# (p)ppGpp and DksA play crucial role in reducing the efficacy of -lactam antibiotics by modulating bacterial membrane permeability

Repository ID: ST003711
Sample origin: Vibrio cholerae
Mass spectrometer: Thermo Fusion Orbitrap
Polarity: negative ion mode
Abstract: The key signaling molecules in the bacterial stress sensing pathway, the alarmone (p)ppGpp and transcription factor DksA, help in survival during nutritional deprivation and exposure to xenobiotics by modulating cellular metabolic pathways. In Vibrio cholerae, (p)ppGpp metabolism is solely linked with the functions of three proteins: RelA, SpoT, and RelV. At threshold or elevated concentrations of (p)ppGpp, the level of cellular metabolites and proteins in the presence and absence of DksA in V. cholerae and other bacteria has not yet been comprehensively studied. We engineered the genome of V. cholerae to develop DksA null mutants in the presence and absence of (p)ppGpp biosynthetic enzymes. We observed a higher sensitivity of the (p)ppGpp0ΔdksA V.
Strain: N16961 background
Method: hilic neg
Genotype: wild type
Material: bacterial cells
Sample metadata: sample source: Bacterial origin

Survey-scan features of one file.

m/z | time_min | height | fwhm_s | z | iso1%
764.007 | 2.12 | 1.6e4 | 27 | - | -
746.506 | 2.12 | 1.4e4 | 16 | - | -
769.333 | 2.12 | 1.4e4 | 20 | - | -
819.008 | 2.12 | 1.4e4 | 28 | - | -
878.757 | 2.12 | 1.3e4 | 28 | - | -
483.320 | 2.12 | 1.3e4 | 30 | - | -
819.673 | 2.12 | 1.3e4 | 28 | - | -
941.517 | 2.12 | 1.3e4 | 28 | - | -
925.014 | 2.12 | 1.3e4 | 28 | - | -
492.487 | 2.12 | 1.2e4 | 20 | - | -
604.332 | 2.12 | 1.1e4 | 14 | - | -
979.682 | 2.12 | 1.1e4 | 32 | - | -
543.493 | 2.12 | 9.4e3 | 18 | - | -
693.336 | 2.15 | 5.6e4 | 25 | 1 | 25
979.349 | 2.15 | 5.2e4 | 27 | - | -
980.015 | 2.15 | 5.1e4 | 30 | 1 | 26
106.923 | 2.15 | 4.7e4 | 28 | - | -
108.920 | 2.15 | 4.5e4 | 25 | - | -
96.987 | 2.15 | 4.4e4 | 23 | - | -
840.669 | 2.15 | 4.2e4 | 27 | - | -
783.006 | 2.15 | 3.6e4 | 27 | 1 | 45
766.670 | 2.15 | 3.4e4 | 27 | - | -
678.331 | 2.15 | 3.2e4 | 27 | - | -
978.017 | 2.15 | 3.2e4 | 27 | 1 | 30
658.001 | 2.15 | 2.8e4 | 25 | - | -
551.994 | 2.15 | 2.8e4 | 25 | - | -
983.343 | 2.15 | 2.6e4 | 25 | - | -
246.982 | 2.15 | 2.5e4 | 27 | - | -
785.669 | 2.15 | 2.5e4 | 25 | - | -
299.986 | 2.15 | 2.4e4 | 25 | - | -
947.508 | 2.15 | 2.4e4 | 25 | 2 | 77
641.664 | 2.15 | 2.3e4 | 27 | - | -
199.970 | 2.15 | 2.2e4 | 27 | - | -
841.335 | 2.15 | 2.2e4 | 25 | - | -
358.980 | 2.15 | 2.0e4 | 25 | - | -
801.340 | 2.15 | 2.0e4 | 28 | - | -
944.762 | 2.15 | 1.8e4 | 27 | 2 | 87
930.263 | 2.15 | 1.8e4 | 25 | - | -
275.481 | 2.15 | 1.7e4 | 28 | - | -
695.666 | 2.15 | 1.7e4 | 14 | - | -
464.321 | 2.15 | 1.6e4 | 28 | - | -
623.996 | 2.15 | 1.5e4 | 23 | - | -
606.995 | 2.15 | 1.4e4 | 25 | - | -
748.336 | 2.15 | 1.4e4 | 20 | - | -
589.327 | 2.15 | 1.4e4 | 12 | - | -
929.009 | 2.15 | 1.4e4 | 16 | - | -
586.664 | 2.15 | 1.2e4 | 28 | - | -
821.005 | 2.15 | 1.2e4 | 27 | - | -
893.506 | 2.15 | 1.2e4 | 11 | - | -
352.989 | 2.15 | 1.1e4 | 23 | - | -
674.337 | 2.15 | 1.1e4 | 9 | - | -
942.680 | 2.15 | 1.0e4 | 11 | - | -
498.325 | 2.18 | 5.2e4 | 28 | - | -
981.346 | 2.18 | 4.7e4 | 28 | - | -
659.998 | 2.18 | 4.0e4 | 25 | - | -
218.941 | 2.18 | 3.9e4 | 28 | - | -
873.342 | 2.18 | 3.4e4 | 25 | - | -
220.938 | 2.18 | 2.9e4 | 28 | - | -
874.008 | 2.18 | 2.8e4 | 23 | - | -
481.989 | 2.18 | 2.7e4 | 30 | - | -
732.000 | 2.18 | 2.6e4 | 23 | - | -
500.988 | 2.18 | 2.6e4 | 28 | - | -
942.515 | 2.18 | 2.6e4 | 28 | 2 | 174
730.669 | 2.18 | 2.3e4 | 30 | - | -
553.326 | 2.18 | 2.1e4 | 23 | - | -
732.665 | 2.18 | 2.0e4 | 23 | - | -
127.017 | 2.18 | 1.9e4 | 7 | - | -
931.262 | 2.18 | 1.8e4 | 21 | 2 | 99
305.977 | 2.18 | 1.8e4 | 27 | - | -
462.324 | 2.18 | 1.8e4 | 30 | - | -
925.680 | 2.18 | 1.7e4 | 27 | - | -
836.758 | 2.18 | 1.7e4 | 28 | 2 | 126
639.667 | 2.18 | 1.6e4 | 18 | - | -
768.667 | 2.18 | 1.6e4 | 27 | - | -
838.755 | 2.18 | 1.4e4 | 28 | 2 | 126
892.508 | 2.18 | 1.2e4 | 28 | - | -
277.478 | 2.18 | 1.2e4 | 27 | - | -
291.210 | 2.18 | 1.1e4 | 12 | - | -
840.252 | 2.18 | 1.1e4 | 20 | - | -
112.985 | 2.21 | 5.2e4 | 23 | - | -
129.019 | 2.21 | 3.7e4 | 16 | - | -
131.035 | 2.21 | 3.7e4 | 23 | - | -
516.991 | 2.21 | 2.1e4 | 25 | - | -
692.005 | 2.21 | 1.8e4 | 28 | - | -
844.237 | 2.21 | 1.4e4 | 39 | - | -
424.247 | 2.21 | 1.4e4 | 12 | - | -
267.073 | 2.21 | 1.2e4 | 37 | - | -
519.987 | 2.21 | 1.2e4 | 18 | - | -
102.019 | 2.24 | 4.9e4 | 18 | - | -
158.082 | 2.24 | 3.1e4 | 20 | - | -
173.082 | 2.24 | 2.5e4 | 18 | - | -
185.009 | 2.24 | 2.4e4 | 7 | - | -
144.066 | 2.24 | 2.2e4 | 20 | - | -
703.641 | 2.24 | 1.2e4 | 7 | - | -
846.979 | 2.24 | 1.2e4 | 41 | - | -
72.993 | 2.24 | 1.2e4 | 20 | - | -
113.061 | 2.24 | 9.8e3 | 25 | - | -
171.077 | 2.24 | 9.2e3 | 21 | - | -
163.040 | 2.24 | 9.1e3 | 21 | - | -
142.051 | 2.27 | 4.1e4 | 20 | - | -
144.870 | 2.27 | 4.0e4 | 9 | - | -
146.867 | 2.27 | 3.9e4 | 11 | - | -
88.004 | 2.27 | 3.7e4 | 18 | - | -
141.019 | 2.27 | 2.8e4 | 11 | - | -
83.025 | 2.27 | 2.6e4 | 119 | - | -
159.066 | 2.27 | 2.1e4 | 20 | - | -
131.071 | 2.27 | 2.0e4 | 23 | - | -
100.004 | 2.27 | 1.8e4 | 11 | - | -
201.113 | 2.27 | 1.5e4 | 9 | - | -
112.999 | 2.27 | 1.3e4 | 25 | - | -
329.153 | 2.27 | 1.3e4 | 52 | - | -
156.066 | 2.27 | 8.9e3 | 12 | - | -
172.098 | 2.27 | 8.6e3 | 9 | - | -
157.050 | 2.27 | 8.4e3 | 12 | - | -
190.018 | 2.30 | 4.7e4 | 11 | - | -
157.087 | 2.30 | 4.7e4 | 37 | - | -
143.071 | 2.30 | 4.7e4 | 41 | - | -
166.835 | 2.30 | 3.9e4 | 9 | - | -
171.103 | 2.30 | 3.8e4 | 294 | - | -
115.921 | 2.30 | 3.5e4 | 7 | - | -
222.968 | 2.30 | 3.1e4 | 9 | - | -
164.838 | 2.30 | 3.0e4 | 9 | - | -
194.906 | 2.30 | 3.0e4 | 7 | - | -
166.837 | 2.30 | 3.0e4 | 9 | - | -
132.868 | 2.30 | 2.8e4 | 37 | - | -
128.892 | 2.30 | 2.6e4 | 11 | - | -
130.889 | 2.30 | 2.3e4 | 9 | - | -
245.060 | 2.30 | 1.9e4 | 7 | - | -
158.847 | 2.30 | 1.7e4 | 9 | - | -
112.040 | 2.30 | 1.7e4 | 9 | - | -
96.922 | 2.30 | 1.7e4 | 12 | - | -
161.842 | 2.30 | 1.7e4 | 7 | - | -
145.087 | 2.30 | 1.6e4 | 37 | - | -
185.118 | 2.30 | 1.6e4 | 44 | - | -
100.933 | 2.30 | 1.4e4 | 12 | - | -
202.960 | 2.30 | 1.4e4 | 7 | - | -
168.832 | 2.30 | 1.3e4 | 7 | - | -
159.030 | 2.30 | 1.2e4 | 12 | - | -
138.890 | 2.30 | 1.1e4 | 20 | - | -
185.082 | 2.30 | 1.0e4 | 44 | - | -
111.007 | 2.30 | 1.0e4 | 12 | - | -
185.155 | 2.30 | 9.7e3 | 201 | - | -
173.118 | 2.30 | 9.4e3 | 18 | - | -
169.087 | 2.30 | 8.1e3 | 30 | - | -
188.056 | 2.30 | 7.9e3 | 20 | - | -
141.092 | 2.30 | 7.7e3 | 18 | - | -
336.692 | 2.33 | 5.0e4 | 11 | - | -
265.148 | 2.33 | 4.9e4 | 9 | - | -
132.946 | 2.33 | 4.2e4 | 35 | - | -
556.492 | 2.33 | 3.3e4 | 11 | - | -
71.014 | 2.33 | 3.2e4 | 25 | - | -
410.624 | 2.33 | 3.0e4 | 11 | - | -
186.829 | 2.33 | 2.9e4 | 11 | - | -
300.067 | 2.33 | 2.7e4 | 11 | - | -
117.929 | 2.33 | 2.6e4 | 11 | - | -
170.024 | 2.33 | 2.4e4 | 9 | - | -
417.322 | 2.33 | 2.4e4 | 66 | - | -
168.858 | 2.33 | 2.4e4 | 9 | - | -
554.495 | 2.33 | 2.3e4 | 11 | - | -
630.425 | 2.33 | 2.0e4 | 11 | - | -
166.984 | 2.33 | 1.8e4 | 11 | - | -
231.045 | 2.33 | 1.8e4 | 11 | - | -
199.072 | 2.33 | 1.7e4 | 7 | - | -
293.055 | 2.33 | 1.7e4 | 9 | - | -
486.554 | 2.33 | 1.6e4 | 28 | - | -
704.358 | 2.33 | 1.3e4 | 9 | - | -
634.420 | 2.33 | 1.3e4 | 11 | - | -
338.689 | 2.33 | 1.3e4 | 11 | - | -
628.427 | 2.33 | 1.1e4 | 28 | - | -
390.295 | 2.33 | 1.0e4 | 67 | - | -
213.150 | 2.33 | 7.8e3 | 14 | - | -
353.111 | 2.33 | 7.0e3 | 7 | - | -
304.896 | 2.36 | 5.6e4 | 5 | - | -
173.005 | 2.36 | 5.6e4 | 7 | - | -
302.899 | 2.36 | 5.4e4 | 5 | - | -
406.630 | 2.36 | 5.4e4 | 30 | - | -
220.002 | 2.36 | 5.2e4 | 7 | - | -
434.266 | 2.36 | 5.1e4 | 138 | - | -
374.245 | 2.36 | 5.1e4 | 108 | - | -
306.058 | 2.36 | 4.9e4 | 7 | - | -
408.627 | 2.36 | 4.9e4 | 12 | - | -
482.559 | 2.36 | 4.8e4 | 11 | - | -
266.923 | 2.36 | 4.5e4 | 5 | - | -
322.868 | 2.36 | 4.5e4 | 7 | - | -
316.723 | 2.36 | 4.4e4 | 30 | - | -
118.918 | 2.36 | 4.1e4 | 34 | - | -
480.562 | 2.36 | 3.7e4 | 11 | - | -
484.557 | 2.36 | 3.6e4 | 11 | - | -
318.720 | 2.36 | 3.3e4 | 32 | - | -
78.035 | 2.36 | 3.2e4 | 7 | - | -
434.004 | 2.36 | 3.0e4 | 9 | - | -
166.860 | 2.36 | 2.5e4 | 9 | - | -
558.489 | 2.36 | 2.5e4 | 23 | - | -
314.726 | 2.36 | 2.4e4 | 28 | - | -
213.124 | 2.36 | 2.4e4 | 11 | - | -
306.893 | 2.36 | 2.3e4 | 5 | - | -
242.790 | 2.36 | 2.3e4 | 30 | - | -
123.022 | 2.36 | 2.2e4 | 5 | - | -
374.019 | 2.36 | 2.2e4 | 7 | - | -
404.632 | 2.36 | 2.1e4 | 11 | - | -
